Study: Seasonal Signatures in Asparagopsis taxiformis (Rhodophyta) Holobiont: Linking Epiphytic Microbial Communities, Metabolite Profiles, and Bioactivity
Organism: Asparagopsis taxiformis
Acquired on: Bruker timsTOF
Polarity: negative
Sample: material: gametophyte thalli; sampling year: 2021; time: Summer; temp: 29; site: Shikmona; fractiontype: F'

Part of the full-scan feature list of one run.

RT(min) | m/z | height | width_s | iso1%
11.67 | 154.9472 | 3.0e3 | 85 | -
11.69 | 386.8344 | 2.6e3 | 14 | -
11.69 | 555.1872 | 2.5e3 | 12 | -
11.69 | 493.2253 | 2.2e3 | 13 | -
11.69 | 243.0692 | 1.5e3 | 20 | -
11.71 | 180.9282 | 3.3e3 | 10 | -
11.71 | 404.8446 | 2.6e3 | 9 | -
11.71 | 262.9093 | 2.3e3 | 8 | -
11.71 | 386.9997 | 2.1e3 | 9 | -
11.71 | 268.9282 | 2.1e3 | 7 | -
11.71 | 473.2191 | 1.8e3 | 15 | -
11.71 | 323.0418 | 1.6e3 | 13 | -
11.71 | 402.8483 | 1.5e3 | 7 | -
11.73 | 160.9345 | 3.7e3 | 16 | -
11.73 | 124.9662 | 3.5e3 | 14 | -
11.73 | 406.8403 | 2.3e3 | 7 | -
11.73 | 260.9141 | 2.0e3 | 7 | -
11.73 | 323.8755 | 1.8e3 | 10 | -
11.75 | 302.8707 | 3.4e3 | 16 | -
11.75 | 524.7781 | 2.9e3 | 11 | -
11.75 | 301.8740 | 2.7e3 | 15 | -
11.75 | 179.9446 | 2.4e3 | 17 | -
11.75 | 299.8781 | 2.2e3 | 20 | -
11.75 | 526.7740 | 1.6e3 | 5 | -
11.75 | 181.9402 | 1.5e3 | 7 | -
11.76 | 241.9071 | 1.8e3 | 19 | -
11.76 | 460.8201 | 1.8e3 | 17 | -
11.76 | 522.7827 | 1.7e3 | 14 | -
11.76 | 471.2232 | 1.5e3 | 20 | -
11.80 | 303.0358 | 3.0e3 | 22 | -
11.80 | 525.2103 | 2.2e3 | 22 | -
11.80 | 258.9182 | 2.1e3 | 22 | -
11.80 | 527.2070 | 1.9e3 | 19 | -
11.82 | 380.8475 | 4.0e3 | 25 | -
11.82 | 438.8180 | 1.9e3 | 22 | -
11.82 | 158.9266 | 1.7e3 | 6 | -
11.84 | 256.9229 | 3.0e3 | 8 | -
11.84 | 374.8601 | 2.6e3 | 9 | -
11.84 | 254.9269 | 2.1e3 | 8 | -
11.84 | 290.9032 | 1.8e3 | 8 | -
11.84 | 381.0133 | 1.5e3 | 7 | -
11.86 | 200.8924 | 2.2e3 | 24 | -
11.86 | 314.8931 | 2.1e3 | 7 | -
11.86 | 135.8948 | 1.7e3 | 20 | -
11.86 | 840.5745 | 1.6e3 | 16 | -
11.88 | 278.8719 | 1.4e3 | 11 | -
11.91 | 188.9052 | 1.9e3 | 43 | -
11.91 | 198.8954 | 1.9e3 | 15 | -
11.91 | 344.8486 | 1.1e3 | 7 | -
11.93 | 354.8555 | 1.9e3 | 7 | -
11.93 | 304.8578 | 1.4e3 | 8 | -
11.95 | 130.9515 | 1.6e3 | 15 | -
11.97 | 286.8906 | 4.2e3 | 27 | -
11.97 | 354.8587 | 2.2e3 | 18 | -
11.97 | 248.8952 | 2.0e3 | 12 | -
11.97 | 474.1787 | 1.8e3 | 8 | -
11.97 | 277.8743 | 1.5e3 | 19 | -
11.99 | 475.1780 | 3.4e3 | 11 | -
11.99 | 392.8549 | 3.3e3 | 32 | -
11.99 | 116.9724 | 3.0e3 | 13 | -
11.99 | 472.1781 | 2.4e3 | 10 | -
11.99 | 508.0548 | 2.4e3 | 28 | -
11.99 | 473.1779 | 2.2e3 | 10 | -
11.99 | 288.8878 | 1.6e3 | 16 | -
11.99 | 477.1798 | 1.5e3 | 6 | -
12.01 | 118.9516 | 4.2e3 | 22 | -
12.01 | 469.1793 | 2.0e3 | 8 | -
12.01 | 471.1766 | 1.4e3 | 5 | -
12.03 | 234.8722 | 4.0e3 | 17 | -
12.03 | 242.8726 | 2.6e3 | 19 | -
12.03 | 274.8794 | 1.9e3 | 15 | -
12.03 | 394.8516 | 1.6e3 | 26 | -
12.05 | 237.8709 | 3.6e3 | 21 | -
12.05 | 236.8699 | 2.8e3 | 19 | -
12.05 | 239.8710 | 2.7e3 | 18 | -
12.05 | 310.8776 | 2.5e3 | 50 | -
12.05 | 156.8947 | 2.1e3 | 22 | -
12.05 | 508.5566 | 1.5e3 | 13 | -
12.05 | 498.8197 | 1.4e3 | 14 | -
12.07 | 238.8697 | 4.3e3 | 17 | -
12.07 | 458.8264 | 2.6e3 | 42 | -
12.07 | 161.8938 | 1.6e3 | 19 | -
12.07 | 120.9486 | 1.5e3 | 15 | -
12.07 | 486.0604 | 1.4e3 | 10 | -
12.09 | 162.8933 | 3.9e3 | 21 | -
12.09 | 159.8936 | 2.8e3 | 18 | -
12.09 | 160.8927 | 2.7e3 | 18 | -
12.09 | 164.8958 | 1.8e3 | 13 | -
12.11 | 226.8303 | 3.9e3 | 43 | -
12.11 | 140.9781 | 3.8e3 | 50 | -
12.11 | 428.8603 | 2.2e3 | 18 | -
12.11 | 256.9268 | 1.3e3 | 12 | -
12.14 | 322.8979 | 1.9e3 | 10 | -
12.14 | 540.8207 | 1.9e3 | 26 | -
12.14 | 216.9342 | 1.8e3 | 13 | -
12.14 | 158.8930 | 1.5e3 | 15 | -
12.16 | 373.8852 | 1.3e3 | 20 | -
12.16 | 328.8903 | 1.2e3 | 19 | -
12.19 | 162.9599 | 3.9e3 | 44 | -
12.19 | 824.7241 | 2.6e3 | 29 | -
12.19 | 375.8702 | 1.9e3 | 16 | -
12.19 | 579.8117 | 1.8e3 | 13 | -
12.19 | 474.8481 | 1.6e3 | 23 | -
12.19 | 562.8001 | 1.4e3 | 18 | -
12.23 | 546.8249 | 3.1e3 | 27 | -
12.23 | 456.8340 | 2.5e3 | 38 | -
12.23 | 718.7602 | 2.2e3 | 24 | -
12.23 | 246.9423 | 2.0e3 | 44 | -
12.23 | 580.8116 | 1.6e3 | 29 | -
12.23 | 534.8178 | 1.5e3 | 16 | -
12.23 | 628.7700 | 1.3e3 | 13 | -
12.25 | 350.8697 | 3.1e3 | 43 | -
12.25 | 408.8554 | 1.6e3 | 20 | -
12.25 | 665.7801 | 1.3e3 | 8 | -
12.25 | 930.6886 | 1.2e3 | 11 | -
12.27 | 376.9064 | 2.5e3 | 36 | -
12.27 | 178.9029 | 2.5e3 | 55 | -
12.27 | 244.9058 | 2.2e3 | 60 | -
12.27 | 204.9705 | 1.6e3 | 41 | -
12.27 | 142.9961 | 1.2e3 | 13 | -
12.28 | 196.9032 | 3.0e3 | 89 | -
12.28 | 284.8674 | 2.6e3 | 37 | -
12.28 | 204.9131 | 2.3e3 | 65 | -
12.28 | 456.8041 | 2.0e3 | 28 | -
12.28 | 417.8613 | 1.7e3 | 27 | -
12.28 | 375.8547 | 1.7e3 | 19 | -
12.28 | 640.7823 | 1.5e3 | 16 | -
12.28 | 381.8762 | 1.2e3 | 12 | -
12.30 | 384.8763 | 2.3e3 | 29 | -
12.30 | 310.9348 | 2.2e3 | 45 | -
12.30 | 556.7969 | 1.3e3 | 23 | -
12.32 | 118.9268 | 3.1e3 | 52 | -
12.32 | 434.8550 | 2.9e3 | 43 | -
12.32 | 416.8990 | 2.1e3 | 29 | -
12.32 | 522.8056 | 1.7e3 | 20 | -
12.32 | 670.7570 | 1.4e3 | 12 | -
12.34 | 192.9112 | 2.0e3 | 74 | -
12.34 | 156.9212 | 1.7e3 | 43 | -
12.34 | 482.8711 | 1.5e3 | 18 | -
12.35 | 244.8748 | 4.1e3 | 42 | -
12.35 | 184.9677 | 1.7e3 | 23 | -
12.35 | 368.8841 | 1.6e3 | 31 | -
12.35 | 180.9260 | 1.5e3 | 10 | -
12.37 | 416.8413 | 3.2e3 | 35 | -
12.37 | 476.8358 | 1.7e3 | 25 | -
12.37 | 564.7911 | 1.5e3 | 32 | -
12.39 | 390.8316 | 2.6e3 | 36 | -
12.39 | 350.8391 | 2.4e3 | 40 | -
12.39 | 134.9730 | 1.7e3 | 55 | -
12.39 | 396.8608 | 1.3e3 | 12 | -
12.40 | 436.8434 | 2.4e3 | 39 | -
12.44 | 402.8676 | 1.3e3 | 17 | -
12.46 | 304.9008 | 1.8e3 | 29 | -
12.49 | 370.8724 | 2.7e3 | 45 | -
12.51 | 394.8526 | 1.4e3 | 6 | -
12.51 | 166.9575 | 1.4e3 | 10 | -
12.54 | 158.9434 | 1.9e3 | 77 | -
12.59 | 270.9424 | 2.0e3 | 62 | -
12.59 | 172.9578 | 1.4e3 | 9 | -
12.64 | 224.9157 | 2.6e3 | 84 | -
12.71 | 264.9084 | 3.4e3 | 67 | -
12.71 | 330.8800 | 1.9e3 | 50 | -
12.73 | 273.8831 | 1.1e3 | 12 | -
12.82 | 134.9732 | 1.6e3 | 9 | -
13.01 | 260.8922 | 1.5e3 | 28 | -
13.16 | 172.9578 | 1.7e3 | 32 | -
13.18 | 255.2327 | 1.7e3 | 20 | -
13.19 | 204.9131 | 1.8e3 | 9 | -
13.21 | 201.0253 | 1.4e3 | 16 | -
13.38 | 255.2329 | 1.5e3 | 7 | -
13.40 | 134.9728 | 1.4e3 | 25 | -
13.40 | 330.8791 | 1.2e3 | 10 | -
13.43 | 217.0029 | 2.0e3 | 51 | -
13.43 | 143.9155 | 1.3e3 | 27 | -
13.50 | 434.8460 | 1.4e3 | 8 | -
13.52 | 394.8508 | 2.0e3 | 45 | -
13.52 | 436.8423 | 1.2e3 | 4 | -
13.54 | 222.9150 | 2.4e3 | 47 | -
13.54 | 310.8775 | 2.2e3 | 45 | -
13.57 | 328.8801 | 2.3e3 | 47 | -
13.59 | 270.9424 | 1.7e3 | 20 | -
13.61 | 390.8320 | 1.4e3 | 23 | -
13.63 | 440.8601 | 3.3e3 | 34 | -
13.63 | 506.8318 | 1.8e3 | 27 | -
13.63 | 376.9064 | 1.5e3 | 21 | -
13.65 | 350.8394 | 1.7e3 | 20 | -
13.65 | 434.8524 | 1.4e3 | 5 | -
13.65 | 246.9421 | 1.3e3 | 12 | -
13.65 | 204.9707 | 1.3e3 | 28 | -
13.65 | 456.8343 | 1.2e3 | 10 | -
13.67 | 350.8699 | 2.3e3 | 45 | -
13.69 | 416.8415 | 1.8e3 | 33 | -
13.71 | 407.0161 | 2.8e3 | 12 | -
13.71 | 512.9807 | 2.1e3 | 7 | -
13.71 | 321.0803 | 1.8e3 | 7 | -
13.71 | 447.0083 | 1.8e3 | 7 | -
13.71 | 166.9573 | 1.5e3 | 28 | -
13.71 | 578.9519 | 1.4e3 | 6 | -
13.73 | 299.0444 | 3.6e3 | 15 | -
13.73 | 339.0028 | 3.5e3 | 10 | -
13.73 | 343.0624 | 2.0e3 | 7 | -
13.73 | 341.0444 | 2.0e3 | 8 | -
13.75 | 315.1578 | 4.1e3 | 6 | -
13.75 | 310.9344 | 1.3e3 | 16 | -
13.79 | 284.8674 | 2.1e3 | 34 | -
13.81 | 178.9029 | 3.5e3 | 38 | -
13.82 | 204.9132 | 2.8e3 | 43 | -
13.82 | 244.9057 | 2.6e3 | 44 | -
13.82 | 143.9157 | 1.3e3 | 5 | -
13.84 | 138.9104 | 3.8e3 | 37 | -
13.84 | 161.1001 | 1.9e3 | 12 | -
13.86 | 237.0986 | 2.0e3 | 11 | -
13.86 | 508.0554 | 1.5e3 | 24 | -
13.88 | 352.8620 | 2.4e3 | 35 | -
13.91 | 156.9209 | 2.5e3 | 45 | -
13.91 | 286.8906 | 1.8e3 | 36 | -
13.91 | 209.1548 | 1.7e3 | 4 | -
13.93 | 392.8547 | 1.4e3 | 14 | -
13.95 | 292.1920 | 3.9e3 | 5 | -
13.98 | 291.1997 | 3.4e3 | 6 | -
13.98 | 246.8980 | 3.2e3 | 26 | -
13.98 | 206.1547 | 3.0e3 | 6 | -
14.03 | 311.1683 | 3.4e3 | 6 | -
14.05 | 180.9260 | 2.1e3 | 34 | -
14.09 | 305.2150 | 2.5e3 | 5 | -
14.10 | 136.8918 | 2.2e3 | 51 | -
14.12 | 156.9548 | 1.4e3 | 10 | -
14.16 | 327.1791 | 1.1e3 | 10 | -
14.17 | 274.1811 | 3.1e3 | 5 | -
14.19 | 100.9337 | 1.7e3 | 30 | -
14.21 | 359.2622 | 1.6e3 | 16 | -
14.23 | 339.2359 | 2.0e3 | 38 | -
14.26 | 357.2467 | 1.6e3 | 26 | -
14.28 | 429.2469 | 2.6e3 | 54 | -
14.28 | 489.2686 | 1.2e3 | 12 | -
14.30 | 325.3113 | 2.2e3 | 31 | -
14.31 | 199.1702 | 4.3e3 | 6 | -
14.31 | 469.2856 | 1.3e3 | 18 | -
14.31 | 174.8409 | 1.2e3 | 32 | -
14.33 | 443.1413 | 2.7e3 | 33 | -
14.33 | 345.2824 | 1.5e3 | 24 | -
14.35 | 383.1743 | 2.2e3 | 27 | -
14.35 | 465.2236 | 1.9e3 | 40 | -
14.40 | 467.2303 | 2.8e3 | 41 | -
14.40 | 703.5959 | 2.1e3 | 33 | -
14.40 | 764.5426 | 1.9e3 | 31 | -
14.40 | 423.0267 | 1.4e3 | 17 | -
14.42 | 343.2675 | 2.6e3 | 36 | -
14.42 | 299.0443 | 2.0e3 | 48 | -
14.42 | 170.8451 | 1.7e3 | 11 | -
14.42 | 534.3532 | 1.7e3 | 18 | -
14.42 | 365.2179 | 1.5e3 | 19 | -
14.44 | 642.5750 | 3.5e3 | 34 | 38
14.44 | 587.3386 | 2.7e3 | 32 | -
14.44 | 172.8430 | 2.5e3 | 67 | -
14.44 | 225.1861 | 2.4e3 | 4 | -
14.44 | 520.3923 | 2.2e3 | 26 | -
14.44 | 216.8326 | 1.6e3 | 25 | -
14.45 | 312.2908 | 3.9e3 | 30 | -
14.45 | 840.5747 | 3.2e3 | 38 | 53
14.45 | 704.2986 | 1.6e3 | 19 | -
14.47 | 676.2722 | 2.7e3 | 25 | -
14.49 | 446.2413 | 3.2e3 | 33 | -
14.49 | 213.1859 | 3.0e3 | 7 | -
14.49 | 512.3610 | 2.6e3 | 31 | -
14.49 | 589.3365 | 1.8e3 | 22 | -
14.49 | 617.4819 | 1.6e3 | 26 | -
14.49 | 371.3165 | 1.6e3 | 8 | -
14.49 | 588.3410 | 1.3e3 | 11 | -
14.51 | 883.5556 | 4.3e3 | 23 | -
14.51 | 409.2642 | 3.8e3 | 39 | -
14.51 | 453.2704 | 3.0e3 | 26 | -
14.51 | 449.2940 | 3.0e3 | 26 | -
14.51 | 475.3854 | 2.3e3 | 30 | -
14.51 | 405.2862 | 1.5e3 | 25 | -
14.52 | 375.2931 | 3.8e3 | 30 | -
14.52 | 533.3513 | 3.4e3 | 35 | -
14.52 | 441.2621 | 1.5e3 | 17 | -
14.52 | 826.5591 | 1.1e3 | 8 | -
14.54 | 686.3076 | 4.1e3 | 24 | 34
14.54 | 860.5145 | 1.6e3 | 18 | 80
14.56 | 447.2365 | 1.9e3 | 31 | -
14.56 | 391.3104 | 1.6e3 | 28 | -
14.56 | 521.2194 | 1.5e3 | 24 | -
14.56 | 236.1054 | 1.4e3 | 16 | -
14.56 | 842.5536 | 1.0e3 | 12 | -
14.57 | 884.5590 | 2.3e3 | 22 | -
14.57 | 823.5351 | 1.9e3 | 24 | -
14.61 | 859.5110 | 2.8e3 | 22 | -
14.61 | 516.2878 | 1.6e3 | 15 | -
14.61 | 170.8447 | 1.4e3 | 8 | -
14.63 | 239.2014 | 4.0e3 | 7 | -
14.65 | 369.3013 | 2.0e3 | 4 | -
14.65 | 842.5536 | 1.0e3 | 12 | -
14.68 | 525.2101 | 2.0e3 | 23 | -
14.68 | 237.9159 | 1.9e3 | 17 | -
14.68 | 471.2230 | 1.8e3 | 16 | -
14.70 | 469.2382 | 1.2e3 | 11 | -
14.72 | 527.2057 | 1.4e3 | 14 | -
14.74 | 176.9493 | 1.6e3 | 20 | -
14.77 | 178.9450 | 1.8e3 | 20 | -
14.77 | 156.9547 | 1.3e3 | 6 | -
14.88 | 261.0599 | 1.7e3 | 19 | -
